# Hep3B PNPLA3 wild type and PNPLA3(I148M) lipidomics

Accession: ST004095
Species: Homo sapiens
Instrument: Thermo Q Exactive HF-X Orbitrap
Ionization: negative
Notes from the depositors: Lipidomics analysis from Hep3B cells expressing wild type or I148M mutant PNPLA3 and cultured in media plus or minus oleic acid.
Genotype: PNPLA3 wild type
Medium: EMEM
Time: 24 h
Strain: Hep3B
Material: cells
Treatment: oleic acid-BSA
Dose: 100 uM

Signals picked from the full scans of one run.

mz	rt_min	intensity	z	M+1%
248.9688	21.65	7.5e4	-	-
294.9818	21.65	4.3e4	-	-
498.9166	21.65	4.0e4	-	-
504.9363	21.67	3.5e5	1	14
499.4355	21.67	3.0e5	1	39
274.9766	21.67	2.5e5	-	-
300.9750	21.67	2.0e5	-	-
513.4518	21.67	1.0e5	-	-
612.5644	21.67	7.8e4	-	-
214.3913	21.67	7.5e4	-	-
569.5147	21.67	7.1e4	1	31
695.6550	21.67	6.9e4	1	68
859.5878	21.67	6.1e4	1	65
352.9880	21.67	5.0e4	-	-
392.9561	21.67	4.4e4	-	-
566.9011	21.67	4.4e4	-	-
656.8851	21.68	1.9e5	-	-
436.9495	21.68	1.1e5	-	-
667.6244	21.68	1.0e5	-	-
797.6021	21.68	9.8e4	1	61
814.6009	21.68	9.2e4	-	-
510.8811	21.68	7.0e4	-	-
572.9242	21.68	5.8e4	-	-
367.9607	21.68	5.6e4	-	-
364.8796	21.68	5.0e4	-	-
582.8804	21.68	4.9e4	-	-
640.9113	21.68	4.7e4	-	-
672.8589	21.68	4.2e4	-	-
794.6325	21.68	4.1e4	-	-
588.8977	21.70	1.6e5	-	-
442.8942	21.70	1.2e5	-	-
202.9391	21.70	6.7e4	-	-
606.9474	21.70	6.6e4	-	-
469.9130	21.70	5.2e4	-	-
578.8688	21.70	5.0e4	-	-
674.9346	21.70	4.4e4	-	-
203.9285	21.71	6.8e4	-	-
556.8808	21.71	4.5e4	-	-
999.8610	21.74	4.7e4	1	85
404.9293	21.76	6.1e4	-	-
336.9416	21.77	5.1e4	-	-
225.0074	21.77	4.0e4	-	-
332.9219	21.82	1.4e5	-	-
649.6507	21.82	1.1e5	-	-
706.7168	21.82	6.0e4	-	-
775.7907	21.82	5.1e4	1	57
739.7183	21.82	4.1e4	-	-
311.1687	21.83	1.8e5	1	26
325.1842	21.83	1.6e5	-	-
677.6819	21.83	1.3e5	1	51
241.9960	21.83	1.1e5	-	-
719.7286	21.83	9.0e4	1	51
594.5916	21.83	6.5e4	1	22
747.7600	21.83	5.9e4	-	-
692.7014	21.83	5.4e4	-	-
608.6072	21.83	5.1e4	-	-
567.5360	21.83	4.3e4	-	-
734.7483	21.83	4.2e4	-	-
242.9946	21.83	4.2e4	-	-
595.5681	21.83	4.1e4	-	-
306.9191	21.84	2.1e5	-	-
484.9999	21.84	1.7e5	-	-
538.9596	21.84	1.2e5	-	-
339.1999	21.84	1.0e5	-	-
333.9380	21.84	8.0e4	-	-
498.1533	21.84	7.0e4	1	35
218.8777	21.84	6.8e4	-	-
524.5131	21.84	6.8e4	-	-
486.9966	21.84	6.8e4	-	-
582.8802	21.84	6.3e4	-	-
761.7756	21.84	6.3e4	-	-
240.9286	21.84	4.9e4	-	-
705.7131	21.86	1.3e5	-	-
442.8941	21.86	1.2e5	-	-
468.8964	21.86	1.1e5	-	-
471.3875	21.86	4.3e4	-	-
691.6973	21.87	1.1e5	-	-
733.7445	21.87	9.2e4	-	-
531.4086	21.87	6.5e4	1	37
439.8884	21.87	4.6e4	-	-
587.4715	21.87	4.4e4	-	-
748.7636	21.87	4.2e4	-	-
334.9973	21.89	2.1e5	-	-
622.6229	21.89	4.9e4	-	-
464.9549	21.89	4.3e4	-	-
556.8807	21.89	4.1e4	-	-
486.0024	21.89	3.9e4	-	-
374.9067	21.90	1.3e5	-	-
1013.8762	21.90	1.3e5	1	58
265.9506	21.90	4.4e4	-	-
324.9683	21.90	4.2e4	-	-
435.8940	21.92	6.2e4	-	-
249.0293	21.93	1.5e5	-	-
460.1184	21.93	3.9e4	-	-
402.9846	21.95	1.8e5	-	-
204.9700	21.95	1.4e5	-	-
214.3911	21.95	8.5e4	-	-
357.0110	21.95	6.4e4	-	-
359.0708	21.95	6.3e4	-	-
249.2048	21.95	4.4e4	-	-
